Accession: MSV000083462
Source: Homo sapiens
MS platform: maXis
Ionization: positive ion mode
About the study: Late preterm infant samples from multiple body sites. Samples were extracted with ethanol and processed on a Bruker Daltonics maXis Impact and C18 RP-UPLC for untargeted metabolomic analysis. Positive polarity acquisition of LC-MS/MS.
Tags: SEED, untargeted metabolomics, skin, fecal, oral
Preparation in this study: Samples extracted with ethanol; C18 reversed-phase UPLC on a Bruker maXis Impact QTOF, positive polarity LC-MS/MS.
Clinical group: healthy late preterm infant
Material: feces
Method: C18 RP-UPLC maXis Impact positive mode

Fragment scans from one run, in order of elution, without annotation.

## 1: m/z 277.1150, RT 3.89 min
peak,Ion m/z,Relative intensity
1,81.074,66
2,95.090,44
3,105.043,40
4,105.075,100
5,107.090,52
6,117.071,50
7,119.078,57
8,120.084,126
9,121.070,47
10,123.085,41
11,129.074,47
12,133.105,38
13,135.084,52
14,149.030,38
15,149.102,57
16,158.103,46
17,199.079,39
18,211.082,81
19,214.166,76
20,232.177,217
21,237.100,54
22,277.115,999

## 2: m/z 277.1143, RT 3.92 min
peak,Ion m/z,Relative intensity
1,95.088,78
2,105.073,70
3,109.105,79
4,121.069,245
5,131.092,74
6,135.086,54
7,143.091,59
8,149.101,101
9,211.077,55
10,277.115,999

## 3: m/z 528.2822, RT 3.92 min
peak,Ion m/z,Relative intensity
1,126.027,999
2,135.085,559
3,137.065,161
4,197.139,154
5,208.071,357
6,209.140,290
7,211.155,164
8,223.156,311
9,227.151,155
10,241.167,297
11,267.184,138
12,297.230,207
13,317.238,190
14,331.217,743
15,332.223,219
16,335.248,729
17,349.228,454
18,351.244,135
19,353.260,267
20,460.267,443
21,474.248,212
22,478.279,334

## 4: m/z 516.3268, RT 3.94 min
peak,Ion m/z,Relative intensity
1,89.064,163
2,109.106,119
3,126.027,528
4,133.091,192
5,135.122,210
6,159.123,221
7,161.138,135
8,175.154,129
9,193.165,149
10,199.154,207
11,208.071,198
12,209.140,172
13,211.175,210
14,213.171,130
15,227.151,252
16,305.148,220
17,319.253,260
18,337.264,667
19,338.268,159
20,355.275,309
21,462.284,999
22,463.285,274

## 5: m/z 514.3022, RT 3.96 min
peak,Ion m/z,Relative intensity
1,89.063,94
2,126.026,485
3,133.091,130
4,147.122,83
5,159.123,185
6,161.139,160
7,175.154,88
8,185.139,101
9,199.155,215
10,208.071,207
11,209.139,110
12,213.171,168
13,227.151,179
14,227.187,79
15,305.147,130
16,319.253,242
17,337.264,659
18,338.268,138
19,355.277,145
20,462.285,999
21,463.287,266
22,480.296,111

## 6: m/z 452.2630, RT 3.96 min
peak,Ion m/z,Relative intensity
1,121.068,923
2,131.091,335
3,133.103,319
4,135.122,365
5,147.121,363
6,157.105,294
7,171.120,308
8,173.137,298
9,185.137,278
10,193.137,419
11,203.077,925
12,209.137,321
13,211.151,509
14,249.156,555
15,288.170,534
16,295.218,537
17,313.230,416
18,331.211,999
19,332.222,271
20,449.231,879
21,449.269,578
22,450.243,396

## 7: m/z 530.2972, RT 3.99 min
peak,Ion m/z,Relative intensity
1,126.026,999
2,185.139,242
3,208.071,411
4,209.140,281
5,211.154,239
6,213.171,221
7,223.154,287
8,227.150,398
9,229.166,259
10,253.166,266
11,315.222,244
12,317.239,330
13,333.233,678
14,334.237,298
15,335.250,961
16,351.245,448
17,352.246,240
18,353.260,454
19,458.252,246
20,460.270,979
21,476.261,268
22,478.279,846

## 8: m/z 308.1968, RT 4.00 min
peak,Ion m/z,Relative intensity
1,79.058,59
2,81.074,69
3,85.032,999
4,91.057,47
5,107.089,52
6,117.075,42
7,121.070,45
8,123.049,205
9,131.093,44
10,137.100,64
11,144.106,87
12,145.106,62
13,147.085,891
14,148.090,69
15,149.101,53
16,156.083,112
17,165.098,447
18,166.102,48
19,199.998,42
20,249.120,307
21,262.188,47
22,308.198,137

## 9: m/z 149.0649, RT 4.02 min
peak,Ion m/z,Relative intensity
1,77.042,183
2,95.053,262
3,105.039,999
4,106.038,50
5,149.065,131

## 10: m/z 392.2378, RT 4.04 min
peak,Ion m/z,Relative intensity
1,107.089,104
2,119.089,72
3,131.090,87
4,133.106,100
5,143.091,146
6,145.106,297
7,147.121,143
8,155.091,80
9,157.107,327
10,159.123,561
11,161.138,76
12,171.123,173
13,173.138,81
14,183.123,96
15,185.139,77
16,197.140,237
17,199.155,179
18,211.155,110
19,253.204,999
20,254.208,139
21,271.214,257
22,392.238,106

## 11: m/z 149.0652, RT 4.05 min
peak,Ion m/z,Relative intensity
1,77.043,307
2,91.058,35
3,95.052,365
4,105.038,999
5,106.043,83
6,149.065,181

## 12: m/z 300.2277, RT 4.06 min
peak,Ion m/z,Relative intensity
1,69.073,70
2,85.032,999
3,86.036,76
4,105.038,161
5,107.090,78
6,109.105,50
7,111.085,48
8,111.120,93
9,119.090,69
10,121.106,70
11,123.048,56
12,125.100,48
13,129.079,43
14,131.094,45
15,139.116,127
16,144.107,147
17,149.065,387
18,157.106,46
19,159.125,61
20,171.073,45
21,241.151,174
22,300.228,178

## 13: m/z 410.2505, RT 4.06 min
peak,Ion m/z,Relative intensity
1,107.089,115
2,121.106,85
3,133.106,174
4,143.090,115
5,145.105,239
6,147.121,166
7,155.090,78
8,157.107,261
9,159.123,301
10,161.138,88
11,171.123,189
12,183.122,91
13,197.140,226
14,199.155,135
15,211.154,109
16,253.204,999
17,254.206,174
18,271.216,432
19,374.226,81
20,392.239,186
21,407.221,86
22,408.216,78

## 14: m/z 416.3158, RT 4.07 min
peak,Ion m/z,Relative intensity
1,81.074,49
2,85.032,138
3,93.074,61
4,95.089,52
5,107.088,77
6,109.105,183
7,121.106,145
8,123.122,107
9,125.064,97
10,135.122,167
11,139.079,44
12,139.116,44
13,144.107,99
14,145.105,39
15,161.139,42
16,163.119,67
17,177.170,39
18,191.186,91
19,201.171,38
20,219.181,87
21,237.193,94
22,416.316,999

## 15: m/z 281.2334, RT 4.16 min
peak,Ion m/z,Relative intensity
1,151.127,31
2,152.136,125
3,165.145,66
4,235.226,180
5,263.222,999
6,264.226,152
7,281.234,633

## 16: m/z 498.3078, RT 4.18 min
peak,Ion m/z,Relative intensity
1,126.027,999
2,133.107,148
3,145.107,140
4,147.123,182
5,157.107,137
6,159.122,264
7,161.138,216
8,175.155,135
9,189.135,188
10,199.156,277
11,208.071,298
12,213.172,239
13,231.183,203
14,281.237,306
15,299.248,461
16,319.252,221
17,337.267,590
18,338.269,168
19,355.278,299
20,462.284,600
21,463.287,204
22,480.295,207

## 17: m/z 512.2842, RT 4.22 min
peak,Ion m/z,Relative intensity
1,126.026,999
2,133.105,57
3,147.121,106
4,159.122,216
5,161.138,175
6,173.138,82
7,185.139,77
8,199.154,139
9,208.070,160
10,209.139,217
11,211.154,87
12,213.170,77
13,227.150,91
14,319.252,169
15,333.233,296
16,334.236,79
17,337.264,514
18,351.243,99
19,355.275,432
20,462.283,433
21,476.263,62
22,480.294,342

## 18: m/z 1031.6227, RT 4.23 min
peak,Ion m/z,Relative intensity
1,126.026,85
2,337.264,50
3,355.275,67
4,462.282,289
5,463.286,87
6,476.262,46
7,480.294,999
8,481.296,293
9,482.294,78
10,498.305,362
11,499.307,108
12,500.305,35
13,516.316,149
14,517.318,51

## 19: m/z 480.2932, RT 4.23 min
peak,Ion m/z,Relative intensity
1,125.099,135
2,126.026,999
3,133.104,169
4,135.086,169
5,135.122,142
6,147.121,235
7,159.122,303
8,161.139,232
9,163.117,155
10,199.156,142
11,201.170,263
12,208.072,211
13,209.141,135
14,215.185,155
15,227.148,192
16,319.253,168
17,335.248,159
18,337.265,337
19,339.280,179
20,355.274,163
21,462.283,177
22,464.297,470

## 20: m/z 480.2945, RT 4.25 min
peak,Ion m/z,Relative intensity
1,89.063,229
2,107.088,170
3,126.026,999
4,133.092,212
5,133.105,168
6,147.123,281
7,159.122,399
8,161.138,281
9,175.153,230
10,177.132,249
11,201.171,514
12,208.070,372
13,211.153,229
14,215.187,256
15,223.156,172
16,227.145,170
17,229.167,187
18,337.263,210
19,339.280,360
20,355.277,165
21,464.298,855
22,465.301,183

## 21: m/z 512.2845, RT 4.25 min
peak,Ion m/z,Relative intensity
1,126.026,999
2,133.107,92
3,145.107,80
4,147.121,100
5,148.080,80
6,159.122,200
7,161.138,214
8,175.118,68
9,185.139,86
10,199.155,142
11,208.070,176
12,209.138,73
13,213.171,135
14,227.152,75
15,319.253,163
16,333.232,96
17,335.249,72
18,337.264,520
19,355.275,440
20,462.283,467
21,463.286,89
22,480.295,298

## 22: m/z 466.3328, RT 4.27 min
peak,Ion m/z,Relative intensity
1,107.090,243
2,126.026,606
3,133.106,335
4,135.122,247
5,145.106,266
6,147.122,307
7,159.122,457
8,161.138,245
9,199.156,321
10,201.171,496
11,208.071,248
12,209.140,292
13,211.154,247
14,213.170,271
15,215.188,217
16,227.148,251
17,319.253,393
18,337.264,728
19,339.281,340
20,412.298,999
21,413.300,270
22,464.302,423

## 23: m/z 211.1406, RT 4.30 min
peak,Ion m/z,Relative intensity
1,77.042,66
2,81.038,31
3,81.074,38
4,91.058,45
5,95.053,117
6,105.038,999
7,106.043,38
8,149.065,509

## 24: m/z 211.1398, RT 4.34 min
peak,Ion m/z,Relative intensity
1,77.044,56
2,95.053,100
3,105.037,999
4,149.065,464
5,166.128,72

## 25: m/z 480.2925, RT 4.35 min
peak,Ion m/z,Relative intensity
1,119.089,99
2,126.026,999
3,133.105,100
4,145.106,146
5,147.122,194
6,157.106,115
7,159.122,265
8,161.138,172
9,171.122,106
10,173.137,172
11,177.133,131
12,185.138,104
13,199.154,188
14,208.070,324
15,213.169,218
16,231.181,120
17,319.254,145
18,337.263,448
19,338.266,159
20,355.273,151
21,462.282,380
22,480.295,116

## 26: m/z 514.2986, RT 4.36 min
peak,Ion m/z,Relative intensity
1,126.026,310
2,147.121,114
3,159.122,167
4,161.137,104
5,199.154,125
6,208.070,152
7,209.137,107
8,213.170,179
9,227.150,163
10,227.185,106
11,319.251,195
12,335.246,126
13,337.263,552
14,338.267,140
15,355.274,999
16,356.276,269
17,380.307,122
18,460.265,257
19,461.270,100
20,462.281,633
21,463.285,138
22,480.289,107

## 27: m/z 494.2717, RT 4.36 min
peak,Ion m/z,Relative intensity
1,126.026,999
2,133.105,138
3,135.121,106
4,145.106,130
5,147.122,181
6,157.106,130
7,159.122,337
8,161.138,163
9,177.133,114
10,185.139,103
11,187.154,103
12,199.154,226
13,208.070,324
14,209.138,219
15,211.155,134
16,213.171,254
17,227.149,130
18,319.250,228
19,337.263,719
20,355.273,229
21,462.281,676
22,480.293,137

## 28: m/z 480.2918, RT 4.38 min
peak,Ion m/z,Relative intensity
1,107.088,188
2,126.026,999
3,145.105,246
4,147.121,152
5,157.106,163
6,159.122,243
7,161.136,168
8,185.139,210
9,199.154,254
10,208.069,360
11,209.138,229
12,211.154,155
13,213.170,265
14,227.149,278
15,227.186,193
16,241.203,168
17,319.250,260
18,337.262,762
19,338.265,195
20,462.282,855
21,463.285,253
22,480.298,167

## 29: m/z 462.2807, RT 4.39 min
peak,Ion m/z,Relative intensity
1,119.088,205
2,126.025,999
3,131.090,209
4,133.105,255
5,145.105,280
6,147.121,211
7,159.122,388
8,161.138,297
9,185.138,291
10,199.154,356
11,201.170,238
12,208.070,442
13,209.138,343
14,211.153,251
15,213.168,365
16,227.149,439
17,227.187,228
18,319.248,356
19,337.262,982
20,338.265,212
21,412.299,241
22,462.279,952

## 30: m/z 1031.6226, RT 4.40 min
peak,Ion m/z,Relative intensity
1,337.263,122
2,338.267,32
3,462.281,999
4,463.284,288
5,464.283,86
6,480.292,488
7,481.296,146
8,482.294,39
9,498.304,318
10,499.307,98
11,516.315,123
12,517.318,38
13,1031.623,63

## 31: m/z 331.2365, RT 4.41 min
peak,Ion m/z,Relative intensity
1,105.037,296
2,107.089,104
3,119.089,77
4,121.067,92
5,131.090,91
6,133.106,58
7,143.090,73
8,145.106,77
9,147.122,70
10,149.064,999
11,150.067,73
12,155.090,76
13,157.106,64
14,159.124,86
15,171.121,118
16,185.138,93
17,187.153,85
18,209.123,75
19,211.156,56
20,229.166,96
21,269.196,65
22,271.217,72

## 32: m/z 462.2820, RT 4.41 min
peak,Ion m/z,Relative intensity
1,107.090,190
2,119.089,238
3,121.106,265
4,126.026,999
5,135.122,271
6,145.105,203
7,147.121,188
8,159.124,279
9,161.137,279
10,185.137,290
11,199.155,340
12,208.071,421
13,209.138,371
14,211.154,300
15,213.171,256
16,227.149,403
17,227.185,233
18,241.202,253
19,319.252,397
20,337.263,807
21,338.266,215
22,462.282,939

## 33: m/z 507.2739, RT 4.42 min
peak,Ion m/z,Relative intensity
1,121.069,92
2,145.105,101
3,157.106,112
4,159.122,140
5,173.137,94
6,185.136,130
7,211.154,123
8,225.169,108
9,227.184,140
10,229.166,244
11,243.182,182
12,253.200,262
13,255.181,170
14,269.200,239
15,271.212,399
16,295.215,483
17,296.217,133
18,313.226,999
19,314.226,238
20,315.240,105
21,331.236,831
22,332.240,200

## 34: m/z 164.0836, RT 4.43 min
peak,Ion m/z,Relative intensity
1,77.042,180
2,95.053,262
3,105.039,999
4,106.042,58

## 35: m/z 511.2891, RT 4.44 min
peak,Ion m/z,Relative intensity
1,126.026,366
2,131.090,140
3,133.105,232
4,145.105,287
5,147.121,141
6,157.106,307
7,159.122,296
8,185.138,146
9,199.153,225
10,208.071,227
11,211.154,232
12,213.170,240
13,227.150,276
14,227.186,180
15,239.186,171
16,253.202,400
17,319.252,282
18,337.262,659
19,351.174,314
20,395.306,464
21,396.310,164
22,462.282,999

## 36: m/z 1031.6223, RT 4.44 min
peak,Ion m/z,Relative intensity
1,337.262,122
2,338.264,39
3,462.281,999
4,463.285,303
5,464.280,106
6,480.293,487
7,481.294,144
8,482.296,46
9,498.303,357
10,499.303,105
11,516.312,124
12,1031.618,48

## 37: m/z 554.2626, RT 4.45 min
peak,Ion m/z,Relative intensity
1,95.091,20
2,107.088,25
3,121.104,22
4,135.085,22
5,135.120,31
6,147.123,27
7,155.111,26
8,159.122,32
9,161.139,22
10,183.108,27
11,255.219,24
12,453.314,61
13,454.312,29
14,469.166,20
15,505.191,59
16,506.192,24
17,536.252,83
18,537.257,28
19,551.283,22
20,551.338,20
21,552.331,31
22,554.262,999

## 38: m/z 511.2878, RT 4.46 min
peak,Ion m/z,Relative intensity
1,121.105,221
2,131.089,266
3,133.105,598
4,145.105,466
5,147.121,312
6,157.106,813
7,159.121,480
8,183.122,203
9,185.138,207
10,197.137,283
11,199.153,238
12,211.154,372
13,213.169,264
14,239.187,402
15,253.203,999
16,254.205,216
17,255.218,312
18,337.263,226
19,351.172,679
20,395.306,983
21,396.309,324
22,462.281,248

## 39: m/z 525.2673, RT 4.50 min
peak,Ion m/z,Relative intensity
1,95.089,76
2,121.105,100
3,131.089,97
4,133.105,181
5,135.121,112
6,145.106,323
7,147.121,145
8,149.137,72
9,159.121,277
10,160.127,74
11,161.137,120
12,199.154,74
13,253.202,164
14,255.218,683
15,256.225,88
16,351.170,78
17,425.280,999
18,426.283,235
19,427.290,85
20,443.295,329
21,444.298,91
22,523.253,348

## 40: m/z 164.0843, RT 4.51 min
peak,Ion m/z,Relative intensity
1,77.042,207
2,95.053,333
3,105.039,999
4,106.041,68

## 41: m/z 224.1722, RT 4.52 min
peak,Ion m/z,Relative intensity
1,91.058,77
2,93.073,68
3,94.070,54
4,106.070,36
5,107.088,62
6,108.084,31
7,117.074,85
8,118.070,50
9,119.075,102
10,120.084,51
11,121.092,63
12,122.101,39
13,125.100,31
14,132.085,43
15,134.101,999
16,135.105,57
17,145.094,55
18,146.101,116
19,188.150,51
20,206.160,65

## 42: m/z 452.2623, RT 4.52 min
peak,Ion m/z,Relative intensity
1,105.036,288
2,107.090,118
3,121.107,114
4,131.090,95
5,133.105,110
6,145.104,96
7,147.120,102
8,149.063,143
9,151.119,91
10,153.098,89
11,157.106,103
12,159.123,135
13,163.080,999
14,164.085,184
15,171.122,127
16,175.118,101
17,253.204,275
18,279.220,190
19,295.215,280
20,297.232,184
21,449.242,88
22,449.307,90

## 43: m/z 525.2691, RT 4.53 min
peak,Ion m/z,Relative intensity
1,109.105,119
2,119.089,86
3,133.106,145
4,135.122,92
5,137.100,87
6,143.091,82
7,145.106,280
8,147.122,122
9,157.109,125
10,159.123,159
11,163.082,136
12,199.152,130
13,253.203,110
14,255.217,685
15,256.225,132
16,297.227,133
17,315.242,97
18,425.282,999
19,426.287,343
20,443.293,324
21,444.299,96
22,523.255,466

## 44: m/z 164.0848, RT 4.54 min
peak,Ion m/z,Relative intensity
1,77.042,216
2,95.053,279
3,105.039,999
4,106.042,70

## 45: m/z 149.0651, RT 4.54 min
peak,Ion m/z,Relative intensity
1,77.043,220
2,91.058,37
3,95.053,394
4,105.038,999
5,106.042,108
6,149.065,163

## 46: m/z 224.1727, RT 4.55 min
peak,Ion m/z,Relative intensity
1,91.060,47
2,93.072,87
3,94.070,50
4,95.089,32
5,105.037,57
6,105.073,37
7,107.091,70
8,108.087,45
9,115.059,59
10,117.074,66
11,118.072,62
12,119.079,138
13,120.086,70
14,132.084,64
15,134.102,999
16,135.106,114
17,136.119,30
18,138.059,41
19,144.071,39
20,145.095,68
21,146.102,69
22,188.148,46

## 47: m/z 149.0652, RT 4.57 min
peak,Ion m/z,Relative intensity
1,77.042,237
2,95.053,394
3,96.059,54
4,105.039,999
5,106.041,92
6,149.065,165

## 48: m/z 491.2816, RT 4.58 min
peak,Ion m/z,Relative intensity
1,111.085,143
2,135.121,139
3,145.107,133
4,147.122,316
5,159.123,198
6,161.139,193
7,173.138,141
8,185.138,148
9,255.221,440
10,271.216,208
11,273.233,261
12,279.222,236
13,281.236,364
14,297.233,999
15,298.240,262
16,299.248,851
17,315.245,778
18,316.247,170
19,317.257,315
20,488.317,229
21,489.320,152
22,491.282,160

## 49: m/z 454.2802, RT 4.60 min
peak,Ion m/z,Relative intensity
1,121.106,153
2,131.091,103
3,143.090,98
4,145.107,155
5,147.122,193
6,157.107,179
7,159.123,239
8,171.123,143
9,183.123,122
10,186.066,178
11,197.140,136
12,209.087,118
13,211.156,223
14,215.189,112
15,223.157,136
16,253.206,999
17,254.211,155
18,279.222,744
19,280.224,240
20,297.234,410
21,311.195,107
22,451.286,257

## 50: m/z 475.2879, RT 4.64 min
peak,Ion m/z,Relative intensity
1,105.038,176
2,117.096,81
3,147.122,34
4,163.082,999
5,164.085,81
6,189.135,32
7,239.137,311
8,240.141,31
9,253.205,40
10,255.221,48
11,281.238,243
12,282.241,63
13,299.249,228
14,300.252,56

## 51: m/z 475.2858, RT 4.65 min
peak,Ion m/z,Relative intensity
1,105.038,176
2,111.084,31
3,117.095,100
4,121.105,36
5,145.107,33
6,147.124,36
7,161.138,41
8,163.081,999
9,164.084,104
10,189.134,46
11,239.136,316
12,241.203,33
13,255.218,52
14,261.118,56
15,262.123,30
16,281.237,239
17,282.241,57
18,299.248,243
19,300.250,54

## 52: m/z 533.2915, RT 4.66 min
peak,Ion m/z,Relative intensity
1,107.089,48
2,125.101,65
3,133.106,42
4,145.106,52
5,149.099,39
6,153.097,45
7,159.121,41
8,163.081,44
9,173.140,50
10,199.028,77
11,261.118,118
12,293.181,71
13,339.279,42
14,357.253,912
15,358.257,204
16,375.260,47
17,414.319,53
18,518.366,179
19,519.371,56
20,531.288,72
21,531.327,55
22,533.293,999

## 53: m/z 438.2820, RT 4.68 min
peak,Ion m/z,Relative intensity
1,95.089,64
2,109.104,64
3,121.105,62
4,131.091,90
5,133.105,124
6,145.106,102
7,159.123,131
8,161.138,59
9,171.123,87
10,173.138,104
11,185.138,123
12,187.153,82
13,199.154,109
14,213.171,126
15,225.171,85
16,239.187,61
17,281.235,999
18,282.240,236
19,402.259,134
20,420.269,106
21,435.250,90
22,435.284,96

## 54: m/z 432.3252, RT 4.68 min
peak,Ion m/z,Relative intensity
1,95.088,217
2,107.089,170
3,119.089,184
4,121.105,179
5,135.121,274
6,147.121,325
7,149.137,312
8,158.086,413
9,159.121,209
10,161.139,339
11,163.117,180
12,163.152,177
13,175.154,350
14,177.133,271
15,201.170,511
16,213.170,212
17,215.186,328
18,252.169,172
19,321.268,413
20,339.280,713
21,414.314,999
22,415.318,242

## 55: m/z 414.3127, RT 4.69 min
peak,Ion m/z,Relative intensity
1,85.032,376
2,107.089,356
3,109.105,329
4,119.089,274
5,133.105,319
6,135.122,269
7,145.107,396
8,147.121,466
9,149.137,257
10,157.106,264
11,159.123,358
12,161.137,280
13,175.154,323
14,177.134,261
15,189.170,435
16,201.170,400
17,207.181,334
18,215.186,328
19,235.177,999
20,321.267,293
21,339.280,349
22,387.220,295

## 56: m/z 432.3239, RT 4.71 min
peak,Ion m/z,Relative intensity
1,107.089,236
2,121.104,206
3,133.105,219
4,135.120,252
5,147.121,319
6,149.137,222
7,158.086,249
8,159.123,221
9,161.137,327
10,173.137,173
11,187.154,176
12,201.169,255
13,211.155,192
14,213.170,202
15,215.185,304
16,245.196,181
17,321.269,625
18,322.271,178
19,339.279,867
20,340.282,229
21,414.313,999
22,415.315,220

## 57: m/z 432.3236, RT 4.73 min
peak,Ion m/z,Relative intensity
1,107.089,262
2,109.104,241
3,121.105,287
4,133.105,385
5,135.121,343
6,147.121,366
7,149.136,298
8,158.086,328
9,159.122,213
10,161.137,253
11,175.154,229
12,177.133,203
13,201.170,260
14,213.169,220
15,215.185,358
16,227.185,210
17,229.165,196
18,245.198,204
19,321.267,691
20,339.279,829
21,340.282,257
22,414.313,999

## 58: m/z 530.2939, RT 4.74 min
peak,Ion m/z,Relative intensity
1,107.089,49
2,121.105,42
3,133.105,47
4,135.122,70
5,147.122,51
6,149.136,45
7,158.085,91
8,159.121,55
9,161.137,67
10,201.169,63
11,211.156,67
12,215.186,110
13,229.167,59
14,229.201,54
15,243.180,40
16,306.216,47
17,321.266,250
18,322.270,51
19,339.278,406
20,340.283,91
21,414.313,999
22,415.315,295

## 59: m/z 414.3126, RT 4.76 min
peak,Ion m/z,Relative intensity
1,105.037,257
2,121.104,125
3,131.089,143
4,133.106,184
5,145.104,150
6,147.121,144
7,149.065,999
8,150.067,142
9,158.086,152
10,159.122,143
11,161.139,128
12,175.118,132
13,209.133,119
14,211.153,151
15,213.170,159
16,227.186,121
17,319.251,175
18,321.269,128
19,337.265,229
20,339.277,138
21,412.296,168
22,414.313,200

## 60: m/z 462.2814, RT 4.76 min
peak,Ion m/z,Relative intensity
1,145.106,58
2,147.121,63
3,157.106,56
4,158.086,182
5,159.122,101
6,161.138,58
7,185.138,65
8,199.154,139
9,209.139,185
10,211.154,101
11,213.170,200
12,225.170,84
13,227.150,232
14,227.186,110
15,229.166,61
16,241.202,63
17,293.236,51
18,295.251,57
19,319.252,332
20,337.263,732
21,412.298,999
22,430.309,76
